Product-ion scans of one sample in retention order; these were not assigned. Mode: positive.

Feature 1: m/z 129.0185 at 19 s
68.9977 (Intensität 86), 69.0537 (Intensität 4), 70.0019 (Intensität 10), 84.0817 (Intensität 100)

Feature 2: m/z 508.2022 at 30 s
103.0538 (Intensität 3), 120.0810 (Intensität 91), 121.0839 (Intensität 10), 131.0496 (Intensität 5), 149.0601 (Intensität 6), 166.0864 (Intensität 100), 167.0891 (Intensität 12)

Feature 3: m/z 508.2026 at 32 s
103.0550 (Intensität 3), 120.0810 (Intensität 100), 121.0841 (Intensität 8), 131.0503 (Intensität 5), 149.0597 (Intensität 5), 166.0867 (Intensität 74), 167.0895 (Intensität 10), 205.0674 (Intensität 2)

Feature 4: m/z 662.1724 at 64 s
145.0607 (Intensität 100), 146.0642 (Intensität 5), 177.0319 (Intensität 2), 193.0334 (Intensität 3), 194.0242 (Intensität 3), 195.0110 (Intensität 10), 199.0728 (Intensität 6), 207.0148 (Intensität 5), 211.0712 (Intensität 16), 219.0080 (Intensität 3), 236.0385 (Intensität 8), 237.0402 (Intensität 3), 264.0339 (Intensität 20), 265.0365 (Intensität 4), 274.1047 (Intensität 5), 365.0920 (Intensität 3), 393.0736 (Intensität 9), 468.1066 (Intensität 7), 585.1381 (Intensität 8), 622.0294 (Intensität 5), 660.1680 (Intensität 9), 662.1630 (Intensität 3)

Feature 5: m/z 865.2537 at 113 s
185.0397 (Intensität 6), 287.1107 (Intensität 48), 288.1201 (Intensität 6), 291.0857 (Intensität 5), 311.0530 (Intensität 11), 601.1335 (Intensität 100), 602.1346 (Intensität 28), 603.1369 (Intensität 13), 622.0316 (Intensität 5)

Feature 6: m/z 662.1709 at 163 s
130.0506 (Intensität 3), 145.0612 (Intensität 100), 146.0640 (Intensität 7), 194.0281 (Intensität 4), 195.0111 (Intensität 12), 199.0715 (Intensität 8), 211.0712 (Intensität 15), 236.0371 (Intensität 7), 237.0227 (Intensität 4), 264.0330 (Intensität 29), 265.0364 (Intensität 4), 274.1030 (Intensität 10), 297.0530 (Intensität 3), 322.0401 (Intensität 2), 339.0634 (Intensität 4), 393.0748 (Intensität 8), 468.1063 (Intensität 7), 469.1139 (Intensität 2), 531.1247 (Intensität 7), 585.1393 (Intensität 14), 586.1442 (Intensität 3), 660.1688 (Intensität 22)

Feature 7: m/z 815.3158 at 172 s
317.0845 (Intensität 10), 419.1528 (Intensität 100), 420.1542 (Intensität 17), 421.1579 (Intensität 4)

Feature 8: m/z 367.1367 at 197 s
95.0853 (Intensität 12), 105.0732 (Intensität 6), 107.0863 (Intensität 4), 119.0880 (Intensität 12), 131.0883 (Intensität 6), 133.1039 (Intensität 6), 147.0853 (Intensität 6), 159.1192 (Intensität 8), 161.0959 (Intensität 5), 163.0869 (Intensität 7), 164.0833 (Intensität 4), 171.1164 (Intensität 5), 181.0850 (Intensität 4), 189.0651 (Intensität 7), 207.0738 (Intensität 16), 207.1398 (Intensität 8), 229.1291 (Intensität 5), 323.1288 (Intensität 5), 365.1071 (Intensität 7), 367.1355 (Intensität 100)

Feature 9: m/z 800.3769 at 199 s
129.1048 (Intensität 3), 141.1031 (Intensität 3), 169.0961 (Intensität 5), 169.1320 (Intensität 2), 240.1325 (Intensität 4), 245.1153 (Intensität 10), 294.1820 (Intensität 3), 409.1856 (Intensität 16), 410.1822 (Intensität 3), 411.1998 (Intensität 100), 412.2011 (Intensität 12), 413.2006 (Intensität 8), 415.1938 (Intensität 4), 423.2264 (Intensität 2), 527.2620 (Intensität 26), 527.7604 (Intensität 11), 528.2552 (Intensität 3), 552.2676 (Intensität 4), 553.7448 (Intensität 5), 646.8212 (Intensität 2), 681.3028 (Intensität 5), 682.3380 (Intensität 2)

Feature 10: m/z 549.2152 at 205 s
223.0946 (Intensität 39), 224.0971 (Intensität 3), 385.1479 (Intensität 41), 386.1506 (Intensität 7), 387.1635 (Intensität 100), 388.1664 (Intensität 17), 389.1674 (Intensität 5), 547.1984 (Intensität 11), 549.2131 (Intensität 20)

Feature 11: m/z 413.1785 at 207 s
84.0815 (Intensität 6), 135.1215 (Intensität 6), 136.0788 (Intensität 5), 149.0589 (Intensität 6), 163.0418 (Intensität 5), 184.0741 (Intensität 20), 251.1327 (Intensität 5), 411.1968 (Intensität 82), 413.1799 (Intensität 100)

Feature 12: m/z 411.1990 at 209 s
84.0815 (Intensität 5), 133.1015 (Intensität 10), 135.1176 (Intensität 6), 147.0450 (Intensität 13), 147.1198 (Intensität 5), 149.1303 (Intensität 7), 151.1103 (Intensität 4), 153.0970 (Intensität 6), 158.0562 (Intensität 5), 159.1165 (Intensität 4), 179.0694 (Intensität 4), 184.0741 (Intensität 8), 195.1400 (Intensität 11), 196.1385 (Intensität 6), 207.0695 (Intensität 4), 213.1531 (Intensität 5), 223.0959 (Intensität 4), 231.0638 (Intensität 4), 409.1855 (Intensität 12), 411.1995 (Intensität 100)

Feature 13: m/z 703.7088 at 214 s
129.1038 (Intensität 3), 137.0591 (Intensität 11), 175.0777 (Intensität 8), 187.0769 (Intensität 5), 187.1102 (Intensität 6), 279.0990 (Intensität 6), 311.1270 (Intensität 16), 312.1326 (Intensität 6), 313.1458 (Intensität 7), 323.1216 (Intensität 4), 328.1894 (Intensität 3), 331.1559 (Intensität 10), 343.1555 (Intensität 3), 345.1122 (Intensität 4), 355.0736 (Intensität 3), 357.1488 (Intensität 3), 371.1691 (Intensität 100), 372.1730 (Intensität 23), 464.1453 (Intensität 3), 525.1846 (Intensität 5), 527.1890 (Intensität 3), 528.1877 (Intensität 4)

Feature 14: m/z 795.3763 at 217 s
187.1129 (Intensität 2), 187.1351 (Intensität 2), 222.0816 (Intensität 2), 248.0724 (Intensität 2), 303.1174 (Intensität 3), 355.1732 (Intensität 12), 356.1736 (Intensität 3), 369.1534 (Intensität 4), 371.1357 (Intensität 2), 371.1706 (Intensität 14), 407.1222 (Intensität 3), 409.1836 (Intensität 100), 410.1889 (Intensität 10), 411.2010 (Intensität 6), 413.1821 (Intensität 2), 449.2019 (Intensität 16), 450.2008 (Intensität 6), 451.2090 (Intensität 2), 465.1323 (Intensität 4), 465.1672 (Intensität 3)

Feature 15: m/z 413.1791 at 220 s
120.0835 (Intensität 5), 123.0427 (Intensität 4), 137.0572 (Intensität 4), 249.1083 (Intensität 9), 251.1248 (Intensität 9), 253.1378 (Intensität 9), 267.1274 (Intensität 3), 273.1140 (Intensität 5), 395.1653 (Intensität 3), 411.1985 (Intensität 6), 413.1792 (Intensität 100)

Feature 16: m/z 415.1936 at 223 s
120.0781 (Intensität 3), 129.1016 (Intensität 3), 203.0518 (Intensität 9), 233.1289 (Intensität 3), 235.1286 (Intensität 4), 251.1308 (Intensität 7), 253.1429 (Intensität 27), 254.1455 (Intensität 3), 413.2130 (Intensität 13), 415.1939 (Intensität 100)

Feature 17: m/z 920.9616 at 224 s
163.0738 (Intensität 3), 169.1361 (Intensität 4), 183.1134 (Intensität 4), 248.1308 (Intensität 3), 268.1686 (Intensität 5), 281.1462 (Intensität 3), 347.1973 (Intensität 3), 392.2227 (Intensität 4), 420.2149 (Intensität 21), 435.2627 (Intensität 6), 445.2451 (Intensität 6), 446.2288 (Intensität 45), 447.2325 (Intensität 3), 456.2844 (Intensität 4), 457.2813 (Intensität 4), 461.2338 (Intensität 14), 463.2549 (Intensität 100), 464.2595 (Intensität 11), 467.1890 (Intensität 5), 483.1465 (Intensität 3), 555.2515 (Intensität 5), 741.8469 (Intensität 3)

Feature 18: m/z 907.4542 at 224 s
183.1128 (Intensität 3), 248.1295 (Intensität 6), 281.1498 (Intensität 5), 282.1813 (Intensität 5), 347.1626 (Intensität 3), 347.1982 (Intensität 3), 392.2179 (Intensität 3), 420.2137 (Intensität 22), 421.2179 (Intensität 6), 435.2597 (Intensität 6), 445.2471 (Intensität 7), 446.2294 (Intensität 47), 447.2322 (Intensität 15), 448.2325 (Intensität 2), 461.2348 (Intensität 4), 463.2553 (Intensität 100), 464.2590 (Intensität 25), 465.2605 (Intensität 5), 467.1864 (Intensität 2)

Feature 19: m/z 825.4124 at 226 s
183.1100 (Intensität 7), 223.0937 (Intensität 17), 248.1292 (Intensität 13), 281.1507 (Intensität 4), 282.1825 (Intensität 6), 347.1647 (Intensität 6), 347.1974 (Intensität 6), 364.1870 (Intensität 3), 385.1472 (Intensität 56), 386.1501 (Intensität 10), 392.2190 (Intensität 5), 420.2128 (Intensität 36), 421.2122 (Intensität 6), 435.2614 (Intensität 8), 445.2450 (Intensität 9), 446.2281 (Intensität 70), 447.2326 (Intensität 18), 461.2358 (Intensität 100), 462.2392 (Intensität 22), 463.2549 (Intensität 94), 464.2594 (Intensität 30), 465.2618 (Intensität 5)

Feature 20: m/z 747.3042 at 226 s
223.0944 (Intensität 43), 224.0984 (Intensität 5), 385.1472 (Intensität 100), 386.1508 (Intensität 20), 387.1561 (Intensität 5)

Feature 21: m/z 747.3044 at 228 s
183.1034 (Intensität 2), 223.0943 (Intensität 56), 224.0982 (Intensität 8), 303.0505 (Intensität 6), 357.1556 (Intensität 2), 385.1487 (Intensität 100), 386.1515 (Intensität 27), 387.1589 (Intensität 7), 415.1972 (Intensität 2), 487.0918 (Intensität 5)

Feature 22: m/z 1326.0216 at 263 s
187.1077 (Intensität 63), 197.0946 (Intensität 11), 215.1010 (Intensität 17), 258.1449 (Intensität 10), 286.1721 (Intensität 14), 296.1613 (Intensität 43), 314.1711 (Intensität 49), 315.1783 (Intensität 12), 330.1676 (Intensität 15), 339.2016 (Intensität 8), 399.1989 (Intensität 12), 410.2361 (Intensität 10), 425.2036 (Intensität 10), 429.2290 (Intensität 8), 443.2139 (Intensität 96), 444.2159 (Intensität 34), 542.2847 (Intensität 100), 543.2860 (Intensität 23), 613.3246 (Intensität 36), 614.3243 (Intensität 12), 1264.3141 (Intensität 8), 1326.0222 (Intensität 62)

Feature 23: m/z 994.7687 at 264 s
72.0801 (Intensität 9), 137.0576 (Intensität 9), 187.1078 (Intensität 100), 197.0934 (Intensität 12), 215.1062 (Intensität 27), 216.1042 (Intensität 9), 229.1217 (Intensität 14), 240.1359 (Intensität 14), 258.1454 (Intensität 17), 268.1629 (Intensität 21), 286.1709 (Intensität 12), 296.1621 (Intensität 44), 297.1627 (Intensität 8), 303.1353 (Intensität 15), 314.1728 (Intensität 57), 330.1671 (Intensität 16), 425.2019 (Intensität 11), 443.2151 (Intensität 76), 444.2180 (Intensität 17), 542.2802 (Intensität 41), 543.2834 (Intensität 14), 613.3164 (Intensität 14)

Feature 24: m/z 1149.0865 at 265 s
148.0608 (Intensität 8), 197.0922 (Intensität 11), 201.1255 (Intensität 17), 215.1028 (Intensität 23), 229.1190 (Intensität 13), 231.0957 (Intensität 9), 235.0916 (Intensität 16), 240.1362 (Intensität 15), 268.1671 (Intensität 10), 286.1733 (Intensität 10), 296.1608 (Intensität 44), 314.1695 (Intensität 59), 315.1781 (Intensität 13), 318.1367 (Intensität 9), 339.2066 (Intensität 14), 443.2134 (Intensität 100), 444.2178 (Intensität 25), 447.1659 (Intensität 11), 542.2806 (Intensität 55), 543.2851 (Intensität 14), 613.3167 (Intensität 22), 803.3766 (Intensität 14)

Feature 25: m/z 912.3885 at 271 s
146.0605 (Intensität 23), 184.1080 (Intensität 18), 212.1036 (Intensität 11), 251.1152 (Intensität 8), 260.1035 (Intensität 23), 261.1217 (Intensität 12), 276.0969 (Intensität 10), 281.0885 (Intensität 8), 313.1692 (Intensität 11), 322.1216 (Intensität 8), 323.1042 (Intensität 8), 339.1436 (Intensität 13), 357.1568 (Intensität 39), 606.2634 (Intensität 10), 701.2960 (Intensität 9), 702.2913 (Intensität 8), 798.3469 (Intensität 13), 878.3376 (Intensität 11), 879.3351 (Intensität 10), 895.3566 (Intensität 10), 896.3604 (Intensität 9), 912.3840 (Intensität 100)

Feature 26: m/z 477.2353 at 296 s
72.0819 (Intensität 30), 115.0490 (Intensität 9), 123.0410 (Intensität 10), 136.0742 (Intensität 12), 137.0557 (Intensität 8), 169.0972 (Intensität 47), 182.0820 (Intensität 14), 189.0908 (Intensität 32), 197.0929 (Intensität 39), 202.1227 (Intensität 44), 219.1019 (Intensität 8), 230.1192 (Intensität 9), 231.1019 (Intensität 43), 237.1097 (Intensität 10), 248.1289 (Intensität 100), 249.1318 (Intensität 20), 268.1655 (Intensität 17), 332.1647 (Intensität 15), 335.1946 (Intensität 8), 347.1960 (Intensität 10), 378.1661 (Intensität 10), 449.2392 (Intensität 13)

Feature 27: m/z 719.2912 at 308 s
123.0403 (Intensität 8), 147.0443 (Intensität 43), 149.0534 (Intensität 7), 164.0826 (Intensität 5), 181.0816 (Intensität 5), 184.0741 (Intensität 17), 197.0783 (Intensität 8), 209.0798 (Intensität 7), 211.0934 (Intensität 6), 251.0501 (Intensität 7), 273.0797 (Intensität 7), 311.0777 (Intensität 5), 359.1709 (Intensität 5), 401.1794 (Intensität 8), 415.0987 (Intensität 8), 433.1115 (Intensität 100), 434.1165 (Intensität 28), 530.1935 (Intensität 19), 531.1978 (Intensität 15), 532.1987 (Intensität 9), 562.2197 (Intensität 28), 563.2260 (Intensität 12)

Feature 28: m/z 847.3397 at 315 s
137.0569 (Intensität 3), 197.0784 (Intensität 4), 209.0796 (Intensität 3), 401.1807 (Intensität 2), 458.1732 (Intensität 2), 459.1721 (Intensität 3), 502.1588 (Intensität 4), 531.2020 (Intensität 2), 607.2200 (Intensität 7), 608.2192 (Intensität 3), 678.2239 (Intensität 2), 679.2303 (Intensität 2), 692.2438 (Intensität 24), 693.2494 (Intensität 23), 694.2540 (Intensität 8), 695.2617 (Intensität 4), 724.2695 (Intensität 100), 725.2741 (Intensität 51), 726.2786 (Intensität 10), 727.2698 (Intensität 3), 769.2662 (Intensität 10), 770.2773 (Intensität 7)

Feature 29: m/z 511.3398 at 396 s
121.0648 (Intensität 7), 123.0405 (Intensität 7), 123.0808 (Intensität 17), 137.0581 (Intensität 8), 147.1184 (Intensität 11), 151.1080 (Intensität 7), 157.0161 (Intensität 10), 159.1190 (Intensität 9), 163.0742 (Intensität 7), 165.0530 (Intensität 8), 179.0696 (Intensität 15), 181.0880 (Intensität 13), 193.0844 (Intensität 11), 197.0786 (Intensität 17), 203.1814 (Intensität 8), 207.0964 (Intensität 9), 209.0771 (Intensität 13), 235.1272 (Intensität 10), 237.1117 (Intensität 12), 253.1005 (Intensität 7), 453.3360 (Intensität 12), 511.3400 (Intensität 100)

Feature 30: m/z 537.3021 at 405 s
97.0646 (Intensität 6), 123.0444 (Intensität 12), 123.0798 (Intensität 15), 137.0545 (Intensität 6), 137.0944 (Intensität 8), 153.0528 (Intensität 9), 163.0757 (Intensität 12), 193.0831 (Intensität 8), 195.1008 (Intensität 9), 209.0785 (Intensität 10), 213.0462 (Intensität 7), 237.1089 (Intensität 8), 249.1108 (Intensität 11), 277.1500 (Intensität 7), 279.1241 (Intensität 6), 291.1202 (Intensität 8), 295.1506 (Intensität 6), 307.1543 (Intensität 9), 309.1282 (Intensität 7), 337.1285 (Intensität 7), 351.1364 (Intensität 7), 537.3056 (Intensität 100)

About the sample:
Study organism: Homo sapiens
Mass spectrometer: maXis
Study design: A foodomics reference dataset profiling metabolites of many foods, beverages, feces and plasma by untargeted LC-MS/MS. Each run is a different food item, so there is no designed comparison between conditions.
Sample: material: walnut.peach; method: C18 RP-UHPLC, positive polarity, Bruker maXis Impact; extract: ethanol
Study: CIAO C18-LC-MS/MS Positive Polarity
